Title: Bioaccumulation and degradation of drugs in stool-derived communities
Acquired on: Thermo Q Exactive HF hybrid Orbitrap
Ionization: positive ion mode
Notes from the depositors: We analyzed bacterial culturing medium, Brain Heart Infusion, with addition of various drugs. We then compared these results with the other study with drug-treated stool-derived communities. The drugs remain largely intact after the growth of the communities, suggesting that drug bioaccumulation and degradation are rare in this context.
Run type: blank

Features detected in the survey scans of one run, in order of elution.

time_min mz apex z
3.26 273.9552 3.7e4 -
3.26 121.0319 3.3e4 -
3.27 86.0605 8.8e5 -
3.27 84.9601 3.3e5 -
3.27 339.9039 7.6e4 -
3.27 124.0970 6.9e4 -
3.27 272.0079 5.4e4 -
3.27 158.0965 4.9e4 -
3.27 134.0602 4.3e4 -
3.28 77.0395 2.7e5 -
3.28 339.0687 5.8e4 -
3.28 152.0706 4.7e4 -
3.28 157.0972 4.6e4 -
3.28 286.8550 3.6e4 -
3.28 185.0966 3.2e4 -
3.28 271.9165 2.6e5 -
3.28 298.8773 1.1e5 -
3.28 108.0739 6.5e4 -
3.28 366.8648 6.4e4 -
3.28 259.1477 6.0e4 -
3.28 181.0972 5.4e4 -
3.28 254.2232 4.4e4 -
3.28 209.0922 3.9e4 -
3.28 111.0807 3.8e4 -
3.28 183.1016 3.6e4 -
3.28 125.0963 3.2e4 -
3.29 218.9842 1.2e5 -
3.29 255.9442 6.6e4 -
3.29 208.0392 5.7e4 -
3.29 103.0586 5.0e4 -
3.29 97.9917 4.7e4 -
3.29 123.0918 4.6e4 -
3.29 127.0755 3.6e4 -
3.30 220.9345 8.3e4 -
3.30 177.9577 5.3e4 -
3.30 230.8900 4.8e4 -
3.30 165.1023 4.8e4 -
3.30 109.1014 4.7e4 -
3.30 196.1561 4.1e4 -
3.30 213.0775 3.9e4 -
3.30 344.9303 3.1e4 -
3.30 61.0402 7.2e5 -
3.30 214.0802 4.6e5 -
3.30 214.0661 1.2e5 -
3.30 214.9696 9.7e4 -
3.30 213.2150 9.1e4 -
3.30 251.1277 5.3e4 -
3.30 276.9867 4.9e4 -
3.30 184.1333 4.2e4 -
3.31 196.1801 1.3e5 -
3.31 214.1164 6.2e4 -
3.31 433.3311 5.7e4 -
3.31 163.1410 5.6e4 -
3.31 228.1051 4.8e4 -
3.31 188.1070 4.3e4 -
3.31 128.1435 4.2e4 -
3.31 169.1223 3.9e4 -
3.31 427.2257 3.7e4 -
3.32 167.0129 9.8e5 1
3.32 198.1767 1.5e5 -
3.32 142.9965 6.0e4 -
3.32 116.0732 4.6e4 -
3.32 99.5315 4.4e4 -
3.32 147.0554 4.2e4 -
3.32 63.9983 4.1e4 -
3.32 153.0912 4.1e4 -
3.32 129.0741 3.5e4 -
3.32 76.0761 3.5e4 -
3.32 157.1336 3.1e4 -
3.32 109.0763 1.8e5 -
3.32 193.9738 9.0e4 -
3.32 323.8879 6.0e4 -
3.32 233.0785 4.0e4 -
3.32 130.9665 3.3e4 -
3.33 95.0495 6.8e5 -
3.33 144.0656 4.8e5 1
3.33 214.1482 2.6e5 -
3.33 132.1077 1.0e5 -
3.33 160.0229 9.5e4 -
3.33 199.1694 6.5e4 -
3.33 221.1535 5.4e4 -
3.33 248.9008 5.0e4 -
3.33 80.1314 4.3e4 -
3.33 208.1906 4.2e4 -
3.33 140.0706 3.3e4 -
3.34 214.1017 4.6e5 -
3.34 236.0721 1.3e5 -
3.34 159.0304 1.3e5 -
3.34 211.9405 6.3e4 -
3.34 165.1371 6.1e4 -
3.34 126.9898 5.8e4 -
3.34 132.1311 5.7e4 -
3.34 126.0915 5.5e4 -
3.34 223.0966 5.1e4 -
3.34 236.1127 5.1e4 -
3.34 111.9686 4.8e4 -
3.34 174.1277 4.5e4 -
3.34 165.0911 4.4e4 -
3.34 82.0656 4.2e4 -
3.35 158.9613 1.4e5 -
3.35 284.4844 1.1e5 -
3.35 90.0569 5.7e4 -
3.35 135.0805 4.9e4 -
3.35 171.1380 4.6e4 -
3.35 105.0451 4.1e4 -
3.35 204.1233 4.0e4 -
3.35 177.9578 3.6e4 -
3.35 336.9229 5.5e4 -
3.35 114.1279 4.9e4 -
3.35 232.1134 4.8e4 -
3.35 235.1191 4.1e4 -
3.35 160.0969 4.1e4 -
3.36 107.0705 9.1e5 -
3.36 380.2351 9.2e4 -
3.36 170.0273 5.0e4 -
3.36 190.9793 4.8e4 -
3.36 151.1118 4.0e4 -
3.36 154.0863 3.9e4 -
3.36 195.0879 3.7e4 -
3.36 123.1169 3.7e4 -
3.36 277.9333 3.0e4 -
3.37 131.1180 5.5e4 -
3.37 195.9684 5.2e4 -
3.37 163.0950 3.8e4 -
3.37 98.0968 3.1e4 -
3.37 177.1122 3.1e4 -
3.37 196.1183 9.9e4 -
3.37 145.0496 5.8e4 -
3.37 191.0817 5.5e4 -
3.37 310.2220 4.9e4 -
3.37 191.1277 4.8e4 -
3.37 152.0707 4.4e4 -
3.37 417.8470 4.2e4 -
3.37 134.1092 3.7e4 -
3.37 102.9705 3.7e4 -
3.38 61.0402 9.4e5 -
3.38 102.0553 7.3e5 1
3.38 127.0392 6.3e4 -
3.38 196.1832 5.2e4 -
3.38 150.0267 4.2e4 -
3.38 198.1329 4.0e4 -
3.38 229.1994 3.5e4 -
3.39 303.8837 9.0e4 -
3.39 128.9509 8.7e4 -
3.39 157.9738 5.7e4 -
3.39 184.0030 5.5e4 -
3.39 123.1000 5.1e4 -
3.39 137.1073 5.1e4 -
3.39 190.1226 3.7e4 -
3.39 111.0806 3.3e4 -
3.39 304.2482 5.6e4 -
3.39 252.0454 5.1e4 -
3.39 380.7365 4.7e4 -
3.39 252.1809 4.6e4 -
3.39 197.1675 4.2e4 -
3.39 230.8900 4.1e4 -
3.39 178.1227 3.7e4 -
3.40 214.0992 3.8e5 -
3.40 214.1053 2.0e5 -
3.40 131.9744 6.5e4 -
3.40 186.9563 5.2e4 -
3.40 233.0785 5.0e4 -
3.40 252.1887 4.1e4 -
3.40 184.1334 3.3e4 -
3.41 214.0850 6.5e5 -
3.41 214.1455 2.4e5 -
3.41 91.0545 1.5e5 -
3.41 462.1467 5.9e4 -
3.41 96.0528 5.5e4 -
3.41 172.0968 5.2e4 -
3.41 146.1177 4.9e4 -
3.41 196.1538 4.6e4 -
3.41 433.3312 3.9e4 -
3.41 154.1226 3.8e4 -
3.41 215.0162 1.6e5 -
3.41 198.1767 1.6e5 -
3.41 196.2202 7.0e4 -
3.41 80.0210 6.7e4 -
3.41 167.1067 5.1e4 -
3.41 69.0452 4.9e4 -
3.41 187.1328 4.3e4 -
3.41 157.1223 4.2e4 -
3.41 274.1219 3.7e4 -
3.41 213.0773 3.7e4 -
3.41 185.0965 3.4e4 -
3.42 199.9879 6.2e4 -
3.42 95.0859 5.8e4 -
3.42 122.0603 3.8e4 -
3.43 214.0703 1.6e5 -
3.43 132.0962 1.2e5 -
3.43 336.9230 5.6e4 -
3.43 202.1438 5.1e4 -
3.43 233.0919 4.9e4 -
3.43 149.0711 4.5e4 -
3.43 124.0588 4.1e4 -
3.43 107.0858 3.0e4 -
3.44 132.0734 8.3e4 -
3.44 108.0739 6.0e4 -
3.44 335.1257 5.1e4 -
3.44 215.1392 5.0e4 -
